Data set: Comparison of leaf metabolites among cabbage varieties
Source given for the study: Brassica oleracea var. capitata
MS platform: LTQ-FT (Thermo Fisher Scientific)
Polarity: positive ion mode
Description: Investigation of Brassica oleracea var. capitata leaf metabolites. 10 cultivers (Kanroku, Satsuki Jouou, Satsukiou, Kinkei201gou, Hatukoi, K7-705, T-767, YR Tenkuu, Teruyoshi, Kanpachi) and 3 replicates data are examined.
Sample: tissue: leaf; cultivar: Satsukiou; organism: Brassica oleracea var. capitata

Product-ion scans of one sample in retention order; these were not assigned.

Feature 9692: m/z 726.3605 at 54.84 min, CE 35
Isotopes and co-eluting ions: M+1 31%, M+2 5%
# over 25%
596.428 613.325 707.522 708.317
# 5 to 25%
355.405 371.257 485.068 486.514 518.092 527.557 552.656 573.274 597.061 609.490 614.444 634.416 636.841 639.524 680.008 681.612 690.806 693.195

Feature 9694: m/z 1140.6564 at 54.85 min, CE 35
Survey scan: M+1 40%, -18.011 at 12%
# over 25%
1081.607 1082.645 1121.668 1122.673
# up to 5%
1010.624 1011.548 1111.733 1112.643

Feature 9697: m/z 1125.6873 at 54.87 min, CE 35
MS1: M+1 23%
# over 25%
1066.649 1067.665
# 5 to 25%
995.607 1106.666 1107.715
# up to 5%
996.649 1096.760

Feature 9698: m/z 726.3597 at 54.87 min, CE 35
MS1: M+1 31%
# over 25%
613.344 707.306 707.973
# 5 to 25%
248.109 318.123 485.459 496.488 515.030 527.784 560.279 563.211 579.365 582.507 595.888 596.590 597.529 609.546 628.661 637.771 652.484 690.437 710.125

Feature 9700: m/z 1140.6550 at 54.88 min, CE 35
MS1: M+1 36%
# over 25%
1081.676 1082.657 1121.662 1122.737
# up to 5%
1010.644

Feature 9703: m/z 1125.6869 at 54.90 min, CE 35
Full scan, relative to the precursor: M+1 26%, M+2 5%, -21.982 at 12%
# over 25%
1066.613 1067.653
# 5 to 25%
995.657 1106.644 1107.670
# up to 5%
1096.632

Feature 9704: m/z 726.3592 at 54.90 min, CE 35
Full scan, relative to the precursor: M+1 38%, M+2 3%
# over 25%
366.223 371.255 484.536 583.777 596.475 612.866 613.660 707.430
# 5 to 25%
284.318 361.018 465.308 483.205 485.175 526.442 582.549 593.484 614.738 624.749 627.543 640.192 654.391 708.343

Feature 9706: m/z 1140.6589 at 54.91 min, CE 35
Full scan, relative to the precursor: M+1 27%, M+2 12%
# over 25%
1081.717 1082.627 1121.671 1122.656
# up to 5%
1010.650

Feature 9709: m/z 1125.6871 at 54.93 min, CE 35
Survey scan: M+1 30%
# over 25%
1066.702 1067.652 1106.674
# 5 to 25%
995.664 1065.922 1107.726
# up to 5%
996.612 1038.685 1096.759

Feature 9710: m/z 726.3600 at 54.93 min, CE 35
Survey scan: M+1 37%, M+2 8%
# over 25%
596.370 597.602 613.314 699.477 707.517 708.318
# 5 to 25%
321.288 375.173 427.431 440.484 457.872 469.149 484.578 485.394 494.428 514.354 534.234 615.011 620.463 675.386 686.791 704.284

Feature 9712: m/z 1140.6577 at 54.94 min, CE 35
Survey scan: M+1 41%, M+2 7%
# over 25%
1081.613 1082.634 1121.624 1122.618
# up to 5%
1010.654 1011.619 1112.632

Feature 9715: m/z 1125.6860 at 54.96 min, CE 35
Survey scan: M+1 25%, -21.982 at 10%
# over 25%
1066.625 1067.655
# 5 to 25%
1106.714 1107.716
# up to 5%
995.788 1096.676

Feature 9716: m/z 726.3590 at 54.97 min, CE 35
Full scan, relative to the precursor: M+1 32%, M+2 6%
# over 25%
484.685 596.542 613.693 614.736 708.355
# 5 to 25%
319.073 340.929 399.770 446.253 469.303 485.593 544.290 595.579 597.475 621.536 628.541 636.353 640.371 675.877 689.918 694.963 707.629

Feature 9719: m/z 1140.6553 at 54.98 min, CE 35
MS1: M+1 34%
# over 25%
1081.685 1082.657 1121.707 1122.656
# up to 5%
1010.572 1011.662

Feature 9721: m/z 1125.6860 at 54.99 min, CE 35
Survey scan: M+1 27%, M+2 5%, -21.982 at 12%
# over 25%
1066.721 1067.655 1106.674
# 5 to 25%
995.620 1066.035 1107.678
# up to 5%
996.592 1038.727 1039.812 1096.733

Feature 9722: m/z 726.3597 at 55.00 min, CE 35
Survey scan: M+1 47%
# over 25%
596.365 612.279 613.452 708.270
# 5 to 25%
282.753 341.849 413.290 429.934 525.342 526.435 527.570 534.056 543.893 614.867 627.563 658.895 661.674 663.473 664.285 683.309 707.295 708.900

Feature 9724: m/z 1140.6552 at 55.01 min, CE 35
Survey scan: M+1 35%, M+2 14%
# over 25%
1081.662 1082.631 1121.630 1122.620
# 5 to 25%
1010.536
# up to 5%
1011.589 1111.562 1112.624

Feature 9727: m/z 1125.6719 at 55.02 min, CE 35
# over 25%
1066.695 1067.656 1106.633
# 5 to 25%
995.660 1065.938 1107.704
# up to 5%
996.744 1038.835 1096.713

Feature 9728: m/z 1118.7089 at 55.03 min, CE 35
# over 25%
414.972 777.453 891.741 1019.461 1060.256

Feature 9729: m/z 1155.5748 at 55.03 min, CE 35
# over 25%
1048.482 1090.265 1096.784 1137.786
# 5 to 25%
697.100 881.366 920.623 980.272 1082.719 1098.047 1136.928
# up to 5%
1097.446

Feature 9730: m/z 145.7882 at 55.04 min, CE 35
# over 25%
83.097 99.023 117.141 127.061 127.994
# 5 to 25%
88.080

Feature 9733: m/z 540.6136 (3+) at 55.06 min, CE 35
# over 25%
462.377 490.266 512.572 517.275 522.261 571.180 679.881 736.947
# 5 to 25%
313.437 412.753 426.395 427.161 428.435 449.373 464.225 872.624

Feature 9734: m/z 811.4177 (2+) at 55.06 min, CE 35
# over 25%
680.079 736.600
# 5 to 25%
666.088 680.995 722.703 737.450 788.177 793.505 801.746 1065.503 1164.557 1165.582 1221.563 1222.621
# up to 5%
727.603 789.020 994.517 1066.519 1166.570

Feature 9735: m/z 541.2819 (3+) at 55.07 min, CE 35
# over 25%
736.832
# 5 to 25%
491.463 509.864 525.757
# up to 5%
680.422

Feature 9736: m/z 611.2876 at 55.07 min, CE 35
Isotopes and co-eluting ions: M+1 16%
# over 25%
397.247 398.264 448.257 449.242 578.337
# 5 to 25%
195.117 196.200 236.155 365.273 366.257 368.278 369.203 399.275 436.236 437.205 450.222 579.295
# up to 5%
237.179 592.351 593.318

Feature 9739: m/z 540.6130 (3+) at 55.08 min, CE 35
# over 25%
406.422 423.043 426.198 479.545 485.325 496.629 498.218 500.254 512.303 522.393 524.782 569.038 611.355 687.779 719.496 736.422 808.307
# 5 to 25%
232.363 455.253 462.497 505.261 681.621

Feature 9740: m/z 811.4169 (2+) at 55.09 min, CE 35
# over 25%
679.799 680.529 736.658
# 5 to 25%
665.888 666.551 722.686 737.617 788.169 793.552 801.813 1065.451 1164.512 1165.510 1221.688
# up to 5%
728.167 788.925 994.437 1066.510 1166.505 1222.700

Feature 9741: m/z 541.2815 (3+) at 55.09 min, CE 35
# over 25%
736.909
# 5 to 25%
491.533 509.907 525.964 680.339
# up to 5%
498.101

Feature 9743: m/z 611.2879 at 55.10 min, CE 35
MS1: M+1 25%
# over 25%
397.280 398.300 448.236 449.225 578.335
# 5 to 25%
195.083 196.189 236.144 366.261 368.238 369.274 399.293 436.208 437.190 450.225 579.356
# up to 5%
237.205 365.186 435.355 593.240

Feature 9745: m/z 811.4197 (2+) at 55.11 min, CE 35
# over 25%
680.522 736.661
# 5 to 25%
666.132 679.817 722.400 723.121 737.495 788.136 788.965 793.156 1065.511 1164.574 1165.635 1221.631 1222.726
# up to 5%
308.239 727.654 794.038 801.811 994.469 1066.592 1166.712
